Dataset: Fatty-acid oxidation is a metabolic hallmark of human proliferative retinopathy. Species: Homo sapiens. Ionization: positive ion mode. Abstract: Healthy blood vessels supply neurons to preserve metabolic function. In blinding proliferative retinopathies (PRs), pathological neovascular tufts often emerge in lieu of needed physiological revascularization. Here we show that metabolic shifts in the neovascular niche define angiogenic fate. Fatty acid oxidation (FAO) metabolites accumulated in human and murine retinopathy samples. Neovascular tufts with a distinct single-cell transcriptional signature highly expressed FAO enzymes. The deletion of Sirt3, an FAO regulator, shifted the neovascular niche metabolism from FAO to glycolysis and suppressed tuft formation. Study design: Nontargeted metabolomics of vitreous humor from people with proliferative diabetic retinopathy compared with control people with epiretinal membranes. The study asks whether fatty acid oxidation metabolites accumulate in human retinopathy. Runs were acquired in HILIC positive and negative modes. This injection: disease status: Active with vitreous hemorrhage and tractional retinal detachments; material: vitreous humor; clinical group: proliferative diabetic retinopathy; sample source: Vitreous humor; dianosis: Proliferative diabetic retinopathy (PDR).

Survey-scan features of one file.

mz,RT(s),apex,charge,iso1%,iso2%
258.054,241,1.2e5,-,-,-
135.117,242,1.3e5,-,-,-
250.093,243,4.2e5,-,-,-
623.342,243,1.8e5,1,43,-
151.168,244,6.8e5,-,-,-
134.060,244,2.0e5,-,-,-
165.091,244,1.8e5,-,-,-
146.063,245,1.8e5,-,-,-
147.065,245,1.4e5,-,-,-
341.997,245,3.2e5,1,19,-
136.021,245,3.2e5,-,-,-
153.127,245,1.5e5,-,-,-
288.950,245,1.2e5,-,-,-
245.070,246,1.6e5,-,-,-
171.149,246,1.8e6,-,-,-
202.071,247,2.1e5,-,-,-
151.050,247,1.5e5,-,-,-
349.050,247,1.4e5,-,-,-
343.094,247,1.2e5,-,-,-
180.048,248,4.8e5,1,10,-
228.069,248,2.3e5,-,-,-
141.066,248,1.3e5,-,-,-
125.034,248,7.3e5,-,-,-
169.061,248,1.1e5,-,-,-
181.061,248,1.1e5,-,-,-
214.084,248,1.1e5,-,-,-
86.060,249,8.6e5,-,-,-
147.076,249,3.6e5,-,-,-
133.061,249,1.9e5,-,-,-
121.040,249,5.8e5,-,-,-
162.055,249,3.2e5,-,-,-
386.061,249,1.6e5,-,-,-
139.050,250,5.7e5,-,-,-
118.086,250,4.3e5,-,-,-
115.050,250,3.1e5,-,-,-
184.097,251,8.3e5,1,9,-
143.056,251,3.9e5,-,-,-
223.071,251,2.6e5,-,-,-
216.159,251,2.0e5,-,-,-
209.050,251,1.4e5,-,-,-
245.082,251,1.8e5,-,-,-
214.084,251,1.5e5,-,-,-
171.138,251,1.2e5,-,-,-
227.066,252,8.4e5,-,-,-
259.092,252,4.3e5,1,15,-
245.070,252,2.4e5,-,-,-
177.043,252,1.4e5,-,-,-
191.045,252,1.3e6,1,10,-
144.065,252,1.0e6,1,7,-
214.180,252,5.8e5,-,-,-
270.217,252,4.0e5,-,-,-
167.045,252,3.7e5,-,-,-
247.081,252,3.2e5,1,14,-
570.457,252,2.1e5,-,-,-
179.041,252,1.6e5,-,-,-
414.300,253,2.2e5,-,-,-
169.031,253,2.0e5,-,-,-
246.074,253,2.0e5,-,-,-
210.053,253,1.6e5,-,-,-
199.046,253,1.4e5,-,-,-
338.050,253,3.3e5,-,-,-
204.087,254,4.4e5,-,-,-
209.061,254,1.6e5,-,-,-
284.237,254,1.8e5,-,-,-
156.102,255,3.7e5,-,-,-
340.047,255,2.4e5,-,-,-
419.975,255,2.0e5,-,-,-
446.054,255,1.8e5,-,-,-
444.056,255,1.4e5,-,-,-
227.212,255,6.6e5,1,13,-
280.120,255,2.6e5,-,-,-
448.051,255,1.2e5,-,-,-
209.051,256,1.2e5,-,-,-
158.081,256,8.4e5,1,9,-
286.076,256,4.2e5,-,-,-
214.084,257,2.1e5,-,-,-
141.041,257,1.2e6,1,5,-
286.103,257,7.3e5,-,-,-
314.090,257,2.4e5,-,-,-
201.123,257,1.3e5,-,-,-
354.156,257,1.2e5,-,-,-
169.285,257,1.1e5,-,-,-
225.042,257,1.1e5,-,-,-
210.062,258,1.1e6,1,9,-
170.117,258,8.3e5,1,9,4
170.032,258,6.2e5,-,-,-
185.030,258,2.6e5,-,-,-
279.053,258,2.1e5,-,-,-
129.055,258,1.5e5,-,-,-
297.064,258,1.4e5,-,-,-
191.017,258,3.5e5,-,-,-
534.182,258,2.1e5,-,-,-
614.484,258,1.7e5,1,35,-
158.117,258,1.3e5,-,-,-
151.075,258,1.1e5,-,-,-
184.046,259,6.2e5,-,-,-
144.102,259,4.4e5,-,-,-
207.032,259,1.8e5,-,-,-
120.995,259,1.3e5,-,-,-
112.050,259,8.8e5,-,-,-
392.067,259,4.0e5,-,-,-
172.097,259,1.7e5,-,-,-
260.080,259,1.5e5,-,-,-
167.020,259,1.3e5,-,-,-
169.041,259,1.2e5,-,-,-
196.116,259,1.1e5,-,-,-
186.076,260,2.8e5,-,-,-
212.999,260,2.4e5,-,-,-
87.044,260,1.3e5,-,-,-
169.032,260,3.7e5,-,-,-
169.038,260,3.1e5,-,-,-
195.113,261,8.7e5,-,-,-
186.112,261,3.4e5,-,-,-
217.107,262,6.6e5,-,-,-
230.088,262,3.7e5,-,-,-
133.086,262,2.6e5,-,-,-
224.988,262,1.1e5,-,-,-
138.055,262,6.4e5,1,7,-
147.011,262,1.6e5,-,-,-
376.124,262,1.5e5,-,-,-
214.084,263,2.1e5,-,-,-
168.065,263,1.8e5,-,-,-
263.103,263,1.3e5,-,-,-
616.176,264,2.5e5,-,-,-
266.069,264,1.4e5,-,-,-
205.016,264,1.4e5,-,-,-
104.071,264,1.4e5,-,-,-
200.143,264,1.1e5,-,-,-
130.061,265,1.2e6,1,4,-
173.067,265,1.5e6,1,6,-
232.064,265,3.0e5,-,-,-
87.055,265,1.4e5,-,-,-
658.510,265,1.2e5,-,-,-
113.034,266,3.3e5,-,-,-
302.071,266,1.6e5,-,-,-
158.045,267,1.2e6,-,-,-
101.079,267,1.6e5,-,-,-
88.039,268,4.4e5,-,-,-
185.092,268,1.4e5,-,-,-
176.055,269,1.7e6,1,6,-
158.045,269,1.4e6,1,6,-
116.034,269,2.1e5,-,-,-
220.081,269,1.8e5,-,-,-
274.122,269,2.3e5,-,-,-
121.072,270,2.8e5,-,-,-
269.059,270,2.2e5,-,-,-
187.071,270,1.8e5,-,-,-
313.085,270,1.8e5,1,14,-
550.628,270,7.1e5,1,39,8
390.139,270,2.0e5,1,25,-
179.070,270,1.2e5,-,-,-
248.059,271,6.7e5,-,-,-
169.061,271,2.4e5,-,-,-
230.048,271,2.4e5,-,-,-
522.597,271,1.9e5,1,38,-
148.060,271,1.8e5,-,-,-
150.091,271,1.2e5,-,-,-
271.165,271,5.9e5,1,14,-
273.168,272,4.0e5,1,16,-
245.173,272,1.5e5,-,-,-
242.126,272,1.4e5,-,-,-
82.945,272,1.3e5,-,-,-
199.082,273,2.2e5,-,-,-
199.168,273,1.8e5,-,-,-
214.253,273,1.3e5,-,-,-
263.183,273,1.3e5,-,-,-
162.112,273,1.3e5,-,-,-
655.315,273,1.1e5,-,-,-
190.071,273,5.2e5,1,8,-
172.060,273,2.5e5,-,-,-
91.054,273,1.6e5,-,-,-
84.044,274,5.8e5,-,-,-
142.061,274,5.3e5,-,-,-
80.948,274,4.2e5,-,-,-
247.108,274,1.2e6,-,-,-
332.331,274,9.9e5,1,23,-
186.221,274,5.6e5,-,-,-
99.080,274,4.2e5,-,-,-
298.347,274,3.1e5,-,-,-
91.054,274,3.1e5,-,-,-
326.378,274,2.8e5,1,22,-
270.315,274,1.5e5,-,-,-
77.038,274,1.2e5,-,-,-
136.076,275,8.4e5,-,-,-
262.180,275,7.0e5,-,-,-
304.300,275,4.7e5,-,-,-
230.248,275,3.6e5,-,-,-
376.267,275,2.5e5,1,33,-
360.362,275,2.5e5,1,33,-
109.028,275,2.3e5,-,-,-
368.425,275,2.3e5,-,-,-
320.204,275,2.0e5,1,27,-
258.279,275,1.3e5,-,-,-
402.106,275,1.2e5,-,-,-
242.284,275,1.2e5,-,-,-
104.107,275,1.1e5,-,-,-
127.039,275,1.1e6,-,-,-
145.049,275,8.6e5,-,-,-
97.028,275,6.4e5,-,-,-
251.047,275,6.3e5,-,-,-
415.211,275,4.8e5,1,28,-
369.351,275,4.8e5,-,-,-
338.341,275,3.4e5,1,28,-
162.076,275,3.1e5,-,-,-
99.044,275,2.7e5,-,-,-
271.146,275,2.6e5,-,-,-
229.881,275,2.5e5,-,-,-
101.071,275,1.7e5,-,-,-
248.905,275,1.5e5,-,-,-
156.040,275,1.2e5,-,-,-
180.086,276,7.8e5,1,8,-
198.097,276,6.5e5,-,-,-
226.038,276,6.4e5,-,-,-
208.027,276,4.5e5,-,-,-
163.060,276,4.2e5,-,-,-
204.086,276,3.4e5,-,-,-
276.074,276,3.1e5,-,-,-
214.038,276,2.4e5,-,-,-
302.071,276,2.2e5,-,-,-
223.027,276,2.2e5,-,-,-
238.038,276,2.0e5,-,-,-
210.097,276,2.0e5,-,-,-
318.118,276,1.9e5,-,-,-
244.911,276,1.9e5,-,-,-
227.884,276,1.9e5,-,-,-
258.064,276,1.6e5,-,-,-
231.878,276,1.5e5,-,-,-
157.049,276,1.3e5,-,-,-
157.072,276,1.3e5,-,-,-
123.080,276,1.3e5,-,-,-
354.051,276,1.2e5,-,-,-
84.044,276,1.7e6,1,4,-
219.113,276,9.0e5,1,11,-
245.149,276,3.7e5,-,-,-
225.168,276,2.5e5,-,-,-
185.067,276,2.2e5,-,-,-
311.968,276,2.0e5,-,-,-
151.168,276,1.7e5,-,-,-
76.039,276,1.7e5,-,-,-
169.049,276,1.6e5,-,-,-
173.081,276,1.6e5,-,-,-
172.133,276,1.4e5,-,-,-
167.056,276,1.4e5,-,-,-
282.279,276,1.3e5,-,-,-
131.053,277,1.5e6,1,13,-
266.115,277,1.0e6,-,-,-
223.988,277,9.2e5,-,-,-
257.149,277,8.2e5,1,17,-
171.076,277,3.7e5,-,-,-
182.962,277,3.0e5,-,-,-
220.097,277,2.8e5,-,-,-
264.630,277,2.0e5,-,-,-
139.112,277,1.4e5,-,-,-
338.207,277,1.2e5,-,-,-
72.081,277,2.0e5,-,-,-
460.269,277,1.7e5,-,-,-
125.986,277,1.4e5,-,-,-
224.988,277,1.1e5,-,-,-
141.102,278,6.3e5,-,-,-
203.052,278,1.5e6,-,-,-
217.107,278,7.0e5,-,-,-
171.121,279,1.7e6,1,5,-
391.284,279,3.0e5,-,-,-
151.096,279,2.0e5,-,-,-
116.070,279,1.5e5,-,-,-
702.535,279,1.5e5,-,-,-
211.144,279,1.2e5,-,-,-
212.074,280,3.9e5,-,-,-
200.972,280,2.2e5,-,-,-
77.039,280,1.7e5,-,-,-
309.155,280,1.5e5,-,-,-
142.996,280,1.3e5,-,-,-
303.074,280,1.6e6,1,13,9
279.131,280,1.9e5,-,-,-
71.774,280,1.6e5,-,-,-
288.097,281,3.3e5,-,-,-
217.089,281,2.4e5,-,-,-
214.082,281,1.5e5,-,-,-
215.089,281,2.9e5,-,-,-
265.111,282,8.2e5,-,-,-
160.023,282,3.8e5,-,-,-
214.084,282,3.1e5,-,-,-
275.110,282,1.3e5,-,-,-
233.063,282,5.4e5,1,10,-
225.061,282,1.4e5,-,-,-
291.105,282,1.2e5,-,-,-
130.052,282,1.1e5,-,-,-
152.107,282,1.1e5,-,-,-
74.096,283,1.1e6,-,-,-
304.129,283,8.1e5,1,15,-
182.067,283,4.1e5,-,-,-
326.111,283,2.5e5,1,24,-
130.052,283,1.5e5,-,-,-
215.087,283,1.3e5,-,-,-
282.120,283,2.0e5,-,-,-
216.085,284,1.8e6,-,-,-
338.342,284,1.7e5,-,-,-
142.004,284,1.6e5,-,-,-
225.123,284,1.1e5,-,-,-
221.063,285,1.8e5,-,-,-
87.044,285,1.6e5,-,-,-
437.193,285,1.5e5,-,-,-
353.087,285,1.2e5,-,-,-
331.105,285,1.9e5,-,-,-
226.107,285,1.8e5,-,-,-
169.049,285,1.4e5,-,-,-
199.083,285,1.3e5,-,-,-
390.105,286,1.3e5,-,-,-
154.123,287,2.7e5,-,-,-
282.279,287,1.3e5,-,-,-
214.155,287,7.0e5,-,-,-
204.086,287,1.8e5,-,-,-
126.022,287,1.4e5,-,-,-
127.039,288,4.9e5,-,-,-
98.984,288,1.3e5,-,-,-
77.038,288,1.2e5,-,-,-
197.128,288,1.2e5,-,-,-
216.085,288,1.8e6,-,-,-
180.086,288,9.9e5,1,6,-
145.049,288,6.5e5,1,8,-
109.028,288,1.9e5,-,-,-
432.033,288,1.4e5,-,-,-
140.068,288,1.1e5,-,-,-
198.097,289,1.7e6,1,6,-
85.028,289,7.8e5,-,-,-
383.116,289,4.7e5,-,-,-
391.102,289,4.4e5,1,15,-
97.028,289,3.9e5,-,-,-
114.066,289,3.6e5,-,-,-
313.100,289,3.5e5,1,17,-
163.060,289,3.2e5,-,-,-
195.101,289,2.7e5,-,-,-
281.030,289,1.6e5,-,-,-
371.101,289,1.4e5,-,-,-
167.070,289,1.2e5,-,-,-
517.168,289,1.3e6,1,16,4
255.097,289,1.6e5,-,-,-
223.081,289,1.5e5,-,-,-
294.003,289,1.3e5,-,-,-
144.065,290,1.2e6,1,7,-
159.027,290,7.2e5,-,-,-
518.160,290,2.2e5,1,26,-
164.056,290,2.4e5,-,-,-
165.983,291,6.2e5,-,-,-
290.009,291,5.7e5,1,14,-
577.519,291,3.2e5,1,45,-
216.096,291,2.2e5,-,-,-
125.964,291,1.9e5,-,-,-
575.503,291,1.8e5,1,41,-
166.991,291,1.5e5,-,-,-
302.098,291,1.2e5,-,-,-
390.139,291,1.2e5,-,-,-
170.056,291,1.2e5,-,-,-
627.534,291,1.7e6,1,46,9
281.113,291,1.5e6,-,-,-
244.079,291,1.2e6,1,10,-
410.051,291,1.1e6,1,11,-
275.993,291,8.3e5,1,12,-
354.072,291,8.3e5,1,16,-
229.988,291,5.5e5,-,-,-
283.104,291,5.2e5,1,13,-
340.132,291,3.1e5,-,-,-
178.991,291,2.2e5,-,-,-
302.009,291,1.9e5,-,-,-
697.478,291,1.6e5,1,39,-
130.086,291,1.5e5,-,-,-
320.019,291,1.5e5,-,-,-
191.998,291,1.5e5,-,-,-
625.519,291,1.3e5,1,47,-
219.026,291,1.2e5,-,-,-
690.506,291,1.1e5,1,37,-
160.097,292,8.7e5,-,-,-
365.105,292,5.7e5,1,16,-
395.095,292,2.0e5,-,-,-
350.030,292,1.8e5,-,-,-
692.522,292,1.7e5,-,-,-
104.107,292,1.3e5,-,-,-
169.966,292,1.2e5,-,-,-
167.091,292,1.1e5,-,-,-
239.994,292,1.5e6,1,7,40
265.118,292,6.6e5,-,-,-
305.085,292,3.0e5,-,-,-
599.503,292,2.5e5,1,31,-
133.086,292,2.2e5,-,-,-
170.027,292,2.0e5,-,-,-
317.020,292,1.9e5,-,-,-
256.175,292,1.7e5,-,-,-
282.116,293,1.9e5,-,-,-
101.060,293,1.5e5,-,-,-
203.059,293,1.4e5,-,-,-
554.120,293,1.3e5,-,-,-
200.044,293,1.2e5,-,-,-
138.043,293,8.3e5,-,-,-
215.016,293,2.3e5,-,-,-
257.113,293,2.0e5,-,-,-
79.021,294,1.2e6,-,-,-
303.095,294,1.2e6,1,17,-
335.006,294,5.9e5,1,13,56
269.088,294,3.3e5,-,-,-
416.200,294,1.4e5,-,-,-
